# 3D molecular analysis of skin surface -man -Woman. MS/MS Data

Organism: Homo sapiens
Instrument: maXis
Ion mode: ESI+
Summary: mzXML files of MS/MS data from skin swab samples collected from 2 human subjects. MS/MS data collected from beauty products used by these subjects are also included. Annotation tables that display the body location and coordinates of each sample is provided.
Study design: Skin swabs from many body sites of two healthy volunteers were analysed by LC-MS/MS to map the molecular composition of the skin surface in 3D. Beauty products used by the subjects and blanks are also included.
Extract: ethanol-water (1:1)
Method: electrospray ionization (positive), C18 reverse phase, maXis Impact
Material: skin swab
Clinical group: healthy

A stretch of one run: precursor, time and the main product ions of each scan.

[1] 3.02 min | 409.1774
[111.0436, 30],
[136.0666, 31],
[209.0978, 29],
[241.1386, 29],
[243.1331, 32],
[278.1546, 34],
[282.1857, 38],
[286.1718, 37],
[289.1119, 34],
[290.1281, 47],
[299.0475, 39],
[301.7313, 30],
[303.0361, 39],
[322.2384, 27],
[357.1687, 28],
[361.2352, 34],
[363.2770, 35],
[377.2517, 31],
[392.1796, 39],
[407.1200, 30],
[407.2064, 31],
[409.1833, 100]

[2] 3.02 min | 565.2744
[120.0142, 64],
[151.0766, 58],
[155.1129, 70],
[172.8692, 59],
[172.9477, 57],
[181.0500, 72],
[193.0863, 73],
[197.0252, 53],
[199.0980, 76],
[239.1399, 47],
[251.1326, 59],
[279.1880, 54],
[283.1696, 72],
[284.1551, 61],
[291.1223, 58],
[315.0828, 53],
[323.1394, 49],
[324.1492, 62],
[325.1461, 49],
[337.0939, 53],
[365.1291, 100],
[403.1419, 51]

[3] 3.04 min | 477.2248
[122.9780, 14],
[137.1622, 10],
[155.1648, 10],
[181.0579, 12],
[191.0147, 12],
[197.1340, 12],
[223.0842, 10],
[235.1036, 10],
[252.1184, 10],
[274.1094, 11],
[283.1794, 10],
[293.1155, 14],
[305.1322, 11],
[361.0117, 12],
[361.0911, 12],
[365.1380, 15],
[371.0799, 11],
[405.1782, 11],
[441.2349, 12],
[456.2018, 13],
[459.2891, 10],
[477.2289, 100]

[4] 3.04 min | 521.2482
[127.9876, 51],
[176.0474, 51],
[217.0110, 69],
[217.0697, 75],
[219.1007, 55],
[249.0371, 64],
[251.1239, 57],
[277.0892, 56],
[279.1279, 67],
[281.1349, 49],
[286.9296, 67],
[325.1387, 67],
[337.1093, 51],
[346.1321, 51],
[418.1571, 51],
[428.1758, 69],
[431.3819, 55],
[438.1423, 66],
[488.9243, 53],
[495.2646, 52],
[498.4723, 58],
[519.1322, 100]

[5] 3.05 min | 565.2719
[77.1030, 64],
[104.9730, 64],
[158.9035, 100],
[185.1841, 62],
[251.1239, 55],
[252.1310, 53],
[257.0726, 65],
[260.0619, 53],
[267.1615, 58],
[307.1590, 60],
[309.1365, 48],
[321.1208, 49],
[323.1427, 60],
[325.0956, 49],
[327.2056, 53],
[337.1083, 52],
[345.1589, 73],
[345.7064, 48],
[366.1313, 52],
[387.9731, 52],
[402.4784, 64],
[450.1597, 52]

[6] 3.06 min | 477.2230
[132.0773, 65],
[169.0410, 79],
[181.0509, 89],
[182.0367, 84],
[183.0128, 66],
[211.0737, 74],
[241.1384, 63],
[242.0479, 74],
[249.0779, 65],
[261.1061, 74],
[263.1200, 68],
[283.1459, 65],
[295.1089, 65],
[297.1581, 65],
[324.1238, 71],
[335.1305, 100],
[343.1170, 69],
[363.1098, 79],
[409.1945, 68],
[456.2443, 66],
[473.7677, 100],
[474.2878, 66]

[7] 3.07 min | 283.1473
[103.1073, 24],
[116.9873, 18],
[121.0652, 28],
[139.1062, 24],
[147.0790, 19],
[153.1138, 21],
[157.1197, 21],
[165.9961, 24],
[169.0617, 32],
[173.1544, 20],
[209.0803, 17],
[209.1926, 18],
[210.0686, 24],
[251.0860, 20],
[263.1265, 18],
[265.1459, 46],
[266.1440, 29],
[268.1872, 19],
[280.0664, 30],
[281.1086, 27],
[281.1373, 100],
[281.1700, 22]

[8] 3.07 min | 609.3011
[175.1190, 17],
[213.0766, 17],
[265.1353, 20],
[267.1257, 20],
[271.0731, 19],
[277.9586, 19],
[281.1299, 15],
[283.1559, 21],
[295.1465, 15],
[309.1260, 15],
[325.1695, 17],
[337.1010, 22],
[361.1138, 17],
[365.1356, 15],
[387.1385, 16],
[390.1519, 21],
[397.1852, 15],
[427.1262, 16],
[561.1871, 15],
[593.2515, 16],
[600.6724, 19],
[609.3074, 100]

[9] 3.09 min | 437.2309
[136.9945, 21],
[138.0752, 13],
[161.1343, 12],
[200.9276, 15],
[233.0782, 13],
[239.0659, 14],
[243.0616, 13],
[245.1606, 12],
[245.7968, 14],
[271.0633, 12],
[316.1575, 13],
[320.1194, 12],
[344.1243, 13],
[357.1158, 16],
[372.2310, 15],
[404.6896, 12],
[412.6968, 14],
[434.2100, 13],
[435.1105, 12],
[435.2068, 17],
[435.2475, 12],
[437.2350, 100]

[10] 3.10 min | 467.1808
[140.0656, 11],
[165.0282, 13],
[188.9873, 16],
[204.0259, 16],
[213.1086, 12],
[237.0965, 14],
[243.0864, 11],
[261.3120, 11],
[263.1136, 15],
[266.1182, 11],
[267.1485, 13],
[283.1408, 13],
[293.1019, 11],
[305.6888, 13],
[412.2036, 11],
[416.9817, 13],
[434.2017, 13],
[435.8747, 12],
[445.1023, 12],
[450.2274, 13],
[451.1696, 11],
[467.1845, 100]

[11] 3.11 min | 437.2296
[107.0880, 57],
[140.9338, 47],
[165.0793, 49],
[181.0480, 56],
[209.0746, 52],
[212.9256, 48],
[213.0908, 52],
[237.1034, 62],
[250.1061, 55],
[255.9728, 52],
[259.7442, 64],
[264.0992, 60],
[281.0632, 77],
[298.7994, 47],
[318.1637, 47],
[351.1492, 57],
[384.1679, 48],
[412.1672, 100],
[412.6783, 49],
[416.2179, 62],
[417.1646, 61],
[418.1734, 55]

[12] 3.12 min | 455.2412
[133.0903, 95],
[151.0349, 95],
[155.0682, 77],
[177.1185, 84],
[199.0866, 68],
[213.1144, 74],
[233.0630, 89],
[239.1428, 68],
[250.0841, 68],
[283.1416, 68],
[305.1546, 68],
[327.1552, 67],
[327.2092, 67],
[341.1548, 100],
[349.1954, 75],
[367.1908, 79],
[391.0056, 72],
[412.2359, 72],
[413.2225, 84],
[434.2100, 82],
[453.2223, 70],
[453.3918, 79]

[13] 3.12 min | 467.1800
[108.0417, 24],
[119.0436, 26],
[130.0653, 27],
[147.0790, 24],
[153.1286, 23],
[181.0820, 24],
[191.0009, 21],
[205.9865, 34],
[227.1095, 24],
[232.0068, 28],
[289.1692, 25],
[317.0605, 24],
[359.1309, 21],
[371.1297, 25],
[381.0611, 22],
[397.1614, 22],
[403.9492, 32],
[418.1408, 33],
[423.2519, 23],
[436.1739, 28],
[461.2448, 21],
[467.1860, 100]

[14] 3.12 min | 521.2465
[126.9696, 98],
[149.0966, 85],
[201.0009, 80],
[231.0952, 84],
[261.1157, 100],
[261.8817, 69],
[265.0964, 76],
[281.1233, 73],
[325.1530, 71],
[337.0991, 98],
[338.1213, 100],
[359.1120, 91],
[364.0320, 85],
[377.1200, 78],
[424.8832, 85],
[456.4101, 84],
[462.7721, 93],
[470.1918, 80],
[485.3178, 89],
[510.0391, 73],
[518.1486, 85],
[519.1420, 76]

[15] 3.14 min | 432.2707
[120.0773, 16],
[151.1474, 15],
[221.1388, 16],
[235.1062, 12],
[241.1321, 14],
[250.0683, 20],
[272.1620, 13],
[319.6884, 14],
[327.1226, 13],
[328.1819, 14],
[339.1174, 15],
[344.9886, 13],
[356.0181, 14],
[366.1121, 17],
[393.1099, 12],
[401.1776, 18],
[412.1733, 15],
[412.6723, 15],
[415.2505, 100],
[416.2624, 24],
[426.7559, 14],
[432.2733, 27]

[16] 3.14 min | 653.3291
[181.0488, 33],
[189.0392, 32],
[251.0607, 35],
[255.0501, 37],
[269.1103, 25],
[277.1096, 29],
[283.1759, 31],
[307.1589, 25],
[327.1946, 30],
[340.1958, 34],
[349.0895, 30],
[369.1881, 30],
[465.1427, 30],
[521.2474, 27],
[529.2850, 26],
[536.4109, 34],
[542.5687, 31],
[547.3126, 30],
[579.1512, 27],
[591.4444, 32],
[632.2225, 33],
[653.3329, 100]

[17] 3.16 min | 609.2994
[137.0643, 71],
[159.0741, 64],
[169.0435, 49],
[251.1301, 76],
[265.0801, 53],
[267.1528, 100],
[283.1592, 81],
[293.0643, 51],
[297.1501, 53],
[309.1364, 56],
[309.1832, 68],
[361.1250, 59],
[365.1454, 77],
[366.1502, 71],
[367.2059, 53],
[439.0967, 60],
[545.2796, 68],
[578.7969, 60],
[589.3503, 68],
[595.3329, 51],
[607.1788, 51],
[607.2280, 60]

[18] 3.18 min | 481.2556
[137.0614, 17],
[143.0732, 12],
[155.0633, 12],
[169.1162, 11],
[175.1191, 17],
[181.0529, 17],
[204.1170, 12],
[209.0920, 17],
[227.1996, 12],
[239.1307, 12],
[250.8434, 16],
[263.1073, 15],
[267.1434, 15],
[271.1322, 11],
[277.0602, 14],
[299.1197, 14],
[315.1196, 18],
[316.1117, 14],
[318.1604, 14],
[478.2131, 17],
[478.2408, 28],
[481.2620, 100]

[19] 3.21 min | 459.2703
[124.0731, 19],
[133.0849, 30],
[177.1120, 65],
[181.0501, 18],
[197.0309, 24],
[197.1315, 19],
[221.1349, 35],
[239.1308, 19],
[249.0751, 20],
[263.1527, 22],
[284.8166, 23],
[301.1543, 30],
[309.2023, 35],
[328.2113, 18],
[357.1463, 20],
[371.2326, 19],
[405.2469, 20],
[428.2423, 25],
[434.1946, 20],
[441.3233, 18],
[457.7383, 22],
[459.2768, 100]

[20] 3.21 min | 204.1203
[133.1020, 28],
[143.1090, 29],
[145.9324, 24],
[157.0725, 26],
[158.1170, 100],
[163.0629, 34],
[163.9435, 18],
[173.0551, 26],
[184.0539, 39],
[186.1068, 31],
[202.1117, 18],
[202.1485, 34]

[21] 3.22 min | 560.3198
[133.0869, 29],
[158.1119, 29],
[177.1135, 28],
[251.1242, 26],
[293.1261, 26],
[309.1300, 22],
[314.0909, 23],
[324.1529, 28],
[333.2135, 25],
[366.0937, 27],
[401.1464, 23],
[463.1967, 24],
[480.1495, 31],
[481.7646, 26],
[493.2917, 24],
[543.2966, 41],
[556.8008, 24],
[557.2051, 32],
[557.2636, 32],
[557.5397, 29],
[557.8217, 23],
[560.3254, 100]

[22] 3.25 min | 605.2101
[111.0415, 7],
[161.0840, 7],
[167.0674, 7],
[212.7778, 8],
[259.0522, 7],
[265.1378, 7],
[291.1190, 7],
[293.1330, 10],
[305.1570, 8],
[365.1394, 9],
[373.1768, 13],
[385.0936, 10],
[459.2471, 7],
[520.7214, 7],
[542.5465, 9],
[549.2943, 7],
[551.1992, 8],
[587.3246, 11],
[588.3284, 8],
[600.3124, 7],
[603.2070, 44],
[605.2175, 100]

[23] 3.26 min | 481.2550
[151.0327, 15],
[181.0446, 28],
[185.0788, 17],
[187.0743, 15],
[199.0645, 18],
[205.0794, 15],
[208.0889, 13],
[228.1488, 15],
[251.1242, 15],
[253.0772, 15],
[265.1519, 14],
[272.1133, 14],
[277.0936, 13],
[297.1129, 14],
[327.0548, 14],
[337.1562, 15],
[373.7191, 16],
[391.1950, 16],
[451.1667, 15],
[461.2839, 14],
[479.2559, 13],
[481.2609, 100]

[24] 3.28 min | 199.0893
[78.9544, 81],
[109.0967, 100],
[114.9534, 37],
[134.0958, 77],
[142.1250, 35],
[167.1961, 14],
[174.9692, 35],
[177.0102, 84],
[181.0903, 77],
[197.0729, 84]

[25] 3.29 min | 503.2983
[133.0893, 14],
[177.1139, 100],
[178.1348, 16],
[191.1443, 16],
[210.1152, 17],
[221.1399, 14],
[222.1461, 17],
[223.1737, 14],
[239.1555, 20],
[266.1511, 18],
[272.1527, 14],
[337.1250, 17],
[352.1425, 17],
[415.2487, 14],
[437.2436, 20],
[442.2814, 18],
[443.2238, 18],
[459.2685, 15],
[462.8799, 23],
[477.1972, 14],
[501.2543, 16],
[501.7624, 29]

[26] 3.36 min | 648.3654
[150.9568, 59],
[216.1237, 64],
[228.1367, 69],
[253.0834, 61],
[291.1324, 68],
[305.1324, 65],
[313.1708, 57],
[313.8404, 65],
[342.7414, 61],
[351.1830, 62],
[389.1111, 58],
[401.1501, 74],
[467.1801, 59],
[469.3078, 82],
[525.2774, 58],
[611.3739, 58],
[611.8169, 65],
[622.8100, 76],
[631.3467, 100],
[632.3150, 76],
[632.3785, 73],
[648.3726, 92]

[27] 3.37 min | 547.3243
[90.0619, 19],
[133.0872, 32],
[134.0887, 43],
[176.0976, 26],
[177.1125, 100],
[179.0921, 25],
[264.0054, 21],
[269.1398, 19],
[283.1784, 22],
[303.1121, 19],
[305.1357, 20],
[309.1965, 24],
[310.1873, 35],
[335.1524, 20],
[372.2272, 19],
[455.1524, 19],
[459.2806, 19],
[503.3123, 19],
[505.0708, 21],
[545.2813, 55],
[545.7834, 23],
[547.3259, 72]

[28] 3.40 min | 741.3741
[233.0690, 10],
[253.0927, 11],
[261.1189, 11],
[271.0763, 12],
[323.1319, 11],
[325.0489, 10],
[333.0495, 9],
[338.1103, 9],
[355.1775, 11],
[365.1383, 14],
[371.2255, 12],
[381.1737, 13],
[389.1422, 10],
[406.1082, 10],
[406.7582, 12],
[451.0892, 10],
[523.1624, 14],
[561.1305, 14],
[581.2705, 10],
[659.3879, 10],
[738.2427, 9],
[741.3807, 100]

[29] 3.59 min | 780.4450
[137.0620, 33],
[154.0586, 35],
[209.0516, 47],
[255.0693, 39],
[277.0871, 38],
[345.1589, 39],
[347.1771, 33],
[366.0056, 34],
[373.2108, 37],
[401.0741, 33],
[401.1219, 39],
[409.1794, 36],
[410.2299, 34],
[453.0995, 36],
[453.2647, 39],
[541.6375, 42],
[655.8560, 34],
[726.1359, 39],
[763.4345, 43],
[764.4327, 49],
[777.4325, 35],
[780.4565, 100]

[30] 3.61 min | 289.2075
[100.0543, 3],
[106.9975, 3],
[111.9072, 3],
[118.0857, 2],
[121.0280, 3],
[123.0862, 2],
[134.8643, 3],
[144.1298, 4],
[155.0683, 3],
[170.1141, 2],
[170.1541, 100],
[171.1554, 11],
[207.0536, 2],
[217.1226, 4],
[223.9204, 3],
[243.2108, 3],
[247.1312, 3],
[253.7487, 4],
[254.9995, 3],
[269.1661, 3],
[272.1754, 2],
[289.2093, 19]

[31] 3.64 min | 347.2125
[102.0450, 13],
[113.9313, 13],
[115.0493, 15],
[119.0436, 14],
[163.0780, 14],
[167.0723, 15],
[169.8805, 12],
[170.0518, 11],
[170.1540, 100],
[171.1596, 22],
[177.1212, 11],
[178.0629, 11],
[193.1194, 18],
[213.0883, 13],
[214.1821, 46],
[215.1857, 20],
[218.0738, 15],
[228.1541, 14],
[268.0732, 14],
[279.8000, 11],
[309.7984, 17],
[327.1589, 12]

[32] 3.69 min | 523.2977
[111.0477, 25],
[129.0164, 17],
[133.0829, 17],
[181.0511, 35],
[182.0556, 19],
[228.1305, 17],
[265.1742, 18],
[343.1045, 59],
[371.2256, 23],
[405.7393, 19],
[462.7764, 19],
[482.4981, 17],
[485.1556, 18],
[499.0546, 17],
[500.7367, 19],
[502.6760, 17],
[502.9215, 24],
[508.5882, 18],
[508.9066, 17],
[520.2745, 26],
[521.6567, 20],
[523.3028, 100]

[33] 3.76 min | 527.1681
[95.0535, 11],
[110.0328, 10],
[151.0497, 12],
[153.0518, 17],
[181.0509, 100],
[182.0547, 18],
[184.0761, 11],
[185.0804, 20],
[186.0860, 10],
[199.0589, 34],
[199.0887, 10],
[200.0596, 10],
[251.0924, 20],
[264.1349, 10],
[273.1482, 11],
[276.1664, 13],
[343.1035, 17],
[344.0993, 13],
[463.1620, 10],
[475.1509, 10],
[503.2714, 11],
[509.2574, 10]

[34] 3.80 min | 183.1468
[99.0852, 5],
[107.9427, 7],
[124.0533, 4],
[125.0640, 5],
[129.0212, 8],
[137.0996, 7],
[137.1345, 8],
[143.9986, 8],
[150.9986, 8],
[156.1386, 100],
[157.1424, 18],
[160.0727, 7],
[163.1088, 3],
[166.9672, 5],
[176.8144, 5],
[181.0529, 6],
[183.1501, 73]

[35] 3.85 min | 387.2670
[75.9001, 21],
[111.0478, 18],
[127.1110, 18],
[154.9444, 15],
[167.0775, 14],
[178.1221, 16],
[179.0683, 19],
[199.8204, 15],
[204.8342, 14],
[205.1322, 100],
[206.1294, 27],
[206.1524, 14],
[222.0658, 17],
[237.1189, 14],
[239.0691, 18],
[241.1045, 15],
[244.1086, 15],
[320.0840, 16],
[326.6912, 15],
[338.1032, 17],
[342.2146, 13],
[349.1792, 14]

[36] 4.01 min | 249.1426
[98.1303, 71],
[109.0994, 61],
[111.1169, 59],
[175.0768, 46],
[177.1052, 69],
[195.0936, 69],
[196.0678, 58],
[227.9620, 53],
[232.0703, 76],
[243.0366, 29],
[247.0683, 100],
[247.1340, 51]

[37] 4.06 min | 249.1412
[96.9569, 27],
[119.0306, 100],
[122.0549, 55],
[125.0581, 86],
[127.0818, 66],
[127.1110, 68],
[135.1233, 75],
[152.1107, 59],
[167.1393, 18],
[178.0655, 59],
[189.0530, 55],
[189.0913, 55],
[198.0770, 93],
[205.1562, 91],
[207.0449, 59],
[208.1490, 59],
[214.0424, 66],
[229.0785, 52],
[232.0827, 55],
[233.1421, 61],
[247.0892, 73],
[247.1471, 75]

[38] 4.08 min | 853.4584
[137.0574, 28],
[233.0904, 27],
[337.1157, 30],
[437.2846, 32],
[659.2094, 44],
[690.3635, 32],
[702.0695, 32],
[706.2049, 28],
[709.1912, 29],
[714.9698, 29],
[728.6859, 30],
[743.4004, 32],
[747.8298, 33],
[770.7709, 29],
[821.7844, 30],
[848.1417, 35],
[850.2768, 46],
[850.8196, 30],
[850.9727, 49],
[851.4750, 50],
[851.8066, 30],
[853.4693, 100]

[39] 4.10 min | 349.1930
[105.0730, 75],
[112.1221, 70],
[128.9261, 78],
[149.0981, 80],
[169.8831, 68],
[178.0868, 83],
[190.0532, 87],
[199.1092, 57],
[219.0625, 65],
[233.1512, 67],
[236.1605, 72],
[237.0361, 92],
[255.1329, 58],
[258.0662, 53],
[275.1320, 60],
[285.0515, 58],
[285.2902, 63],
[306.1344, 55],
[310.1769, 77],
[333.2205, 58],
[346.6546, 75],
[347.1871, 100]

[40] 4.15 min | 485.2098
[95.0476, 37],
[109.0724, 37],
[123.0398, 42],
[139.0780, 42],
[159.1169, 50],
[167.0697, 43],
[207.0735, 37],
[217.0491, 36],
[223.0633, 35],
[247.0903, 44],
[286.1109, 42],
[304.3295, 40],
[360.0555, 38],
[366.1693, 49],
[382.2314, 37],
[429.9238, 43],
[461.2105, 38],
[475.2331, 51],
[482.9310, 47],
[483.2520, 100],
[483.3082, 38],
[483.6836, 37]

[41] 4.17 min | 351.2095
[103.0568, 17],
[111.0813, 15],
[149.0966, 16],
[183.1125, 18],
[199.1512, 16],
[209.0717, 15],
[229.1266, 16],
[235.1186, 15],
[239.1151, 20],
[242.9995, 23],
[265.0673, 17],
[277.1528, 25],
[295.3689, 19],
[296.1972, 19],
[307.2253, 15],
[313.6780, 17],
[315.2521, 17],
[319.7135, 16],
[333.2458, 18],
[345.9951, 15],
[349.1916, 36],
[351.2119, 100]

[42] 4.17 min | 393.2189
[131.0751, 32],
[149.0188, 40],
[155.1103, 26],
[174.1380, 27],
[191.1028, 25],
[193.1774, 42],
[195.0604, 31],
[203.1058, 29],
[225.1610, 35],
[245.1201, 30],
[274.0798, 28],
[277.1595, 36],
[281.1745, 32],
[283.1559, 27],
[335.0504, 25],
[337.1777, 35],
[357.2023, 30],
[359.2705, 34],
[375.2111, 43],
[390.7133, 37],
[391.2014, 100],
[393.2224, 72]

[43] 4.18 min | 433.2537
[147.0476, 66],
[175.1111, 66],
[181.0793, 73],
[195.9704, 51],
[199.1203, 70],
[223.1377, 54],
[234.1156, 74],
[255.0724, 76],
[269.1431, 61],
[288.1501, 59],
[311.2258, 76],
[322.2024, 63],
[333.0314, 64],
[350.0647, 66],
[369.2150, 56],
[386.0662, 63],
[415.2075, 100],
[417.2175, 51],
[421.2357, 100],
[426.1930, 66],
[431.2278, 60],
[431.2548, 61]

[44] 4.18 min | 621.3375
[117.0950, 49],
[210.0860, 48],
[247.1123, 60],
[261.1318, 55],
[279.1512, 59],
[295.1158, 56],
[301.1643, 51],
[313.1389, 66],
[344.0542, 52],
[365.1950, 100],
[366.1346, 56],
[373.2455, 57],
[507.0588, 53],
[542.6570, 67],
[574.7150, 59],
[581.9042, 69],
[596.6062, 55],
[607.3250, 63],
[617.5753, 56],
[618.0648, 56],
[619.3307, 91],
[619.3731, 91]

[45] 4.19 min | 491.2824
[165.0870, 50],
[191.0423, 60],
[199.1288, 56],
[209.0689, 56],
[225.0506, 50],
[231.1679, 51],
[232.1312, 68],
[275.0792, 51],
[312.0481, 52],
[313.2059, 61],
[316.1682, 52],
[335.1452, 49],
[343.1046, 54],
[351.2314, 60],
[352.3774, 62],
[386.6532, 54],
[472.2226, 61],
[473.7766, 61],
[475.1809, 56],
[484.8752, 76],
[486.4455, 50],
[489.2388, 100]

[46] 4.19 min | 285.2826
[111.0792, 48],
[153.1312, 53],
[186.2284, 33],
[191.1468, 33],
[205.1676, 47],
[225.1492, 63],
[231.0892, 63],
[241.8808, 46],
[242.1006, 45],
[243.2323, 65],
[247.0685, 38],
[251.0672, 34],
[255.1075, 33],
[265.1397, 48],
[265.1775, 44],
[267.1611, 40],
[270.1466, 49],
[271.2338, 36],
[282.1756, 49],
[283.1092, 57],
[283.1393, 41],
[285.2823, 100]

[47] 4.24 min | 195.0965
[80.9834, 28],
[99.0811, 26],
[135.0482, 21],
[140.0279, 26],
[141.9517, 31],
[151.9733, 23],
[165.0257, 15],
[177.1292, 35],
[179.0629, 27],
[193.0862, 23],
[193.1167, 19],
[195.0982, 100]

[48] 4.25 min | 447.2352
[113.0598, 81],
[133.0858, 67],
[164.0479, 60],
[189.1214, 64],
[205.1334, 66],
[219.0095, 64],
[221.1413, 63],
[225.1103, 61],
[251.1650, 64],
[257.1589, 70],
[284.7256, 70],
[335.1803, 75],
[362.8748, 61],
[364.1537, 64],
[369.1463, 79],
[402.1273, 67],
[411.2119, 64],
[427.1840, 67],
[430.3740, 69],
[431.1960, 67],
[433.2358, 63],
[447.2382, 100]

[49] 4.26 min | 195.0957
[123.1126, 22],
[133.0879, 26],
[135.0792, 16],
[193.1248, 32],
[195.0941, 100]

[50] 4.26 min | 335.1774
[104.9750, 91],
[105.0688, 52],
[146.9341, 55],
[155.1127, 100],
[167.0696, 54],
[171.0159, 83],
[205.1560, 69],
[215.0275, 46],
[236.1358, 37],
[239.1211, 65],
[240.0731, 51],
[250.1091, 80],
[267.0670, 66],
[269.0385, 55],
[273.1019, 55],
[291.3223, 58],
[297.2016, 40],
[299.0952, 52],
[316.1821, 32],
[319.2260, 46],
[333.1571, 54],
[333.2026, 51]

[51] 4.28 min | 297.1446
[128.0663, 28],
[131.0499, 33],
[139.0732, 26],
[145.1062, 31],
[165.0717, 24],
[168.0641, 29],
[183.0827, 24],
[190.0820, 40],
[197.0629, 26],
[199.0780, 52],
[201.0798, 25],
[206.0750, 43],
[210.1233, 25],
[220.0798, 30],
[223.0792, 36],
[235.0787, 28],
[237.0894, 98],
[239.1765, 25],
[248.1143, 24],
[257.2466, 27],
[279.1397, 43],
[297.1457, 100]

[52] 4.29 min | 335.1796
[110.0598, 19],
[127.1445, 19],
[149.0624, 12],
[165.8139, 14],
[172.8846, 12],
[177.1317, 15],
[191.1053, 12],
[192.1937, 14],
[201.8567, 17],
[227.0373, 12],
[232.2280, 14],
[280.9729, 12],
[291.1863, 11],
[292.9654, 18],
[294.0395, 17],
[300.1804, 14],
[318.2878, 17],
[319.2508, 15],
[333.1329, 12],
[333.1629, 12],
[333.2179, 13],
[335.1835, 100]

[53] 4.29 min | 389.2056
[105.0708, 44],
[135.0514, 36],
[153.0842, 31],
[167.0687, 37],
[188.0443, 39],
[213.1084, 40],
[217.1428, 33],
[224.0184, 35],
[251.0354, 32],
[272.0536, 33],
[281.1664, 32],
[322.1593, 42],
[334.1690, 33],
[339.1172, 33],
[351.1153, 31],
[358.1242, 30],
[359.1457, 39],
[371.2982, 43],
[373.2161, 33],
[383.2241, 36],
[387.1730, 57],
[389.2020, 100]

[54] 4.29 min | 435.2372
[115.1047, 34],
[119.8832, 33],
[129.0683, 22],
[147.0451, 23],
[191.1081, 25],
[223.1345, 25],
[283.0285, 24],
[308.0943, 24],
[329.6653, 24],
[330.6599, 33],
[333.1111, 25],
[345.7135, 32],
[347.2140, 27],
[348.0861, 27],
[359.2475, 24],
[367.0266, 24],
[378.1021, 30],
[381.2396, 27],
[416.2460, 27],
[419.6518, 23],
[433.2327, 65],
[435.2330, 100]

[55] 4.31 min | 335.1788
[85.9302, 15],
[107.1023, 11],
[111.0266, 16],
[166.1908, 14],
[179.0653, 11],
[184.0940, 13],
[224.1345, 13],
[225.1040, 12],
[232.1339, 11],
[245.7559, 17],
[246.3023, 11],
[257.1266, 14],
[259.0963, 11],
[264.0633, 11],
[264.7527, 13],
[271.1514, 12],
[274.1157, 18],
[277.1061, 11],
[321.0598, 18],
[332.8857, 13],
[333.1483, 11],
[335.1822, 100]

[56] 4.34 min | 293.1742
[116.0591, 34],
[118.9806, 28],
[123.0508, 30],
[123.0839, 33],
[140.0749, 46],
[155.1003, 32],
[160.1327, 27],
[173.1308, 33],
[187.1502, 32],
[195.0770, 45],
[199.1652, 31],
[209.1158, 44],
[211.1084, 37],
[219.2096, 34],
[223.0365, 37],
[229.1898, 32],
[239.1211, 46],
[244.1145, 36],
[273.1282, 29],
[276.0471, 32],
[291.1617, 30],
[293.1728, 100]

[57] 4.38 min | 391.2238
[109.1014, 27],
[125.0903, 44],
[173.1019, 38],
[185.1216, 36],
[211.1574, 53],
[230.0009, 17],
[245.1354, 50],
[274.1949, 53],
[290.0530, 50],
[301.1778, 31],
[310.0608, 34],
[327.1189, 26],
[349.0559, 33],
[349.1898, 28],
[354.1427, 37],
[363.1019, 56],
[373.2192, 38],
[374.2455, 49],
[375.2451, 44],
[377.2665, 48],
[389.1485, 32],
[389.2072, 100]

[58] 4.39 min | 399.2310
[118.0337, 28],
[119.0826, 27],
[125.0614, 23],
[136.8197, 28],
[140.0443, 22],
[157.0996, 29],
[177.0681, 23],
[178.0972, 29],
[213.1404, 21],
[247.7256, 22],
[268.1511, 22],
[280.2460, 25],
[293.1800, 25],
[344.1720, 21],
[348.2160, 29],
[354.7535, 27],
[360.1308, 31],
[363.2515, 23],
[397.1164, 28],
[397.2106, 23],
[397.2364, 30],
[399.2320, 100]

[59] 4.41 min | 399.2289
[76.8725, 27],
[103.0608, 28],
[107.0901, 23],
[124.0530, 18],
[137.0946, 22],
[164.9975, 24],
[174.0513, 22],
[181.0579, 20],
[189.0803, 18],
[199.0585, 22],
[211.0217, 22],
[233.1602, 17],
[234.0150, 18],
[251.1554, 24],
[261.1125, 29],
[270.1399, 29],
[279.2263, 27],
[365.1075, 25],
[381.2709, 19],
[397.2187, 37],
[397.2725, 18],
[399.2338, 100]

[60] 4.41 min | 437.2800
[109.0653, 71],
[134.1071, 65],
[137.0574, 65],
[254.1482, 87],
[265.1061, 60],
[279.1711, 57],
[285.1186, 78],
[313.0754, 54],
[374.1419, 68],
[383.2166, 59],
[402.2309, 79],
[403.2454, 72],
[406.9951, 72],
[409.1945, 81],
[413.6515, 59],
[419.2771, 59],
[428.9793, 60],
[434.2639, 63],
[434.7508, 75],
[435.1644, 76],
[435.2301, 100],
[435.2728, 99]

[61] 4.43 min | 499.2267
[119.0457, 31],
[134.9428, 32],
[188.7766, 26],
[213.0940, 23],
[237.1432, 28],
[253.2035, 22],
[261.0449, 28],
[261.1090, 100],
[263.1071, 50],
[271.1033, 32],
[293.1665, 23],
[334.1219, 26],
[345.2512, 22],
[347.1584, 28],
[368.1219, 23],
[370.1716, 23],
[373.9994, 26],
[400.1418, 26],
[426.0901, 23],
[460.1808, 30],
[475.1636, 27],
[497.2322, 27]

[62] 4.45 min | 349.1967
[99.1167, 8],
[141.1867, 9],
[144.9984, 14],
[174.0276, 12],
[179.0414, 9],
[190.0997, 15],
[209.0285, 12],
[261.8849, 8],
[263.1167, 11],
[264.0829, 12],
[265.1384, 6],
[268.2230, 14],
[276.1265, 10],
[295.1813, 16],
[311.1800, 9],
[315.2202, 10],
[345.9653, 13],
[346.0875, 5],
[347.0843, 11],
[347.1730, 7],
[347.1957, 16],
[349.1974, 100]

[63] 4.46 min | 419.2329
[175.0873, 30],
[181.0444, 28],
[189.0857, 31],
[214.0276, 26],
[228.1254, 26],
[235.1001, 24],
[245.1387, 25],
[265.1093, 27],
[309.2099, 24],
[313.1141, 25],
[313.2127, 25],
[349.2011, 24],
[356.0933, 27],
[363.1173, 26],
[365.1911, 30],
[397.7882, 25],
[399.1947, 23],
[401.2191, 54],
[402.2267, 25],
[417.1479, 43],
[417.2186, 31],
[419.2392, 100]
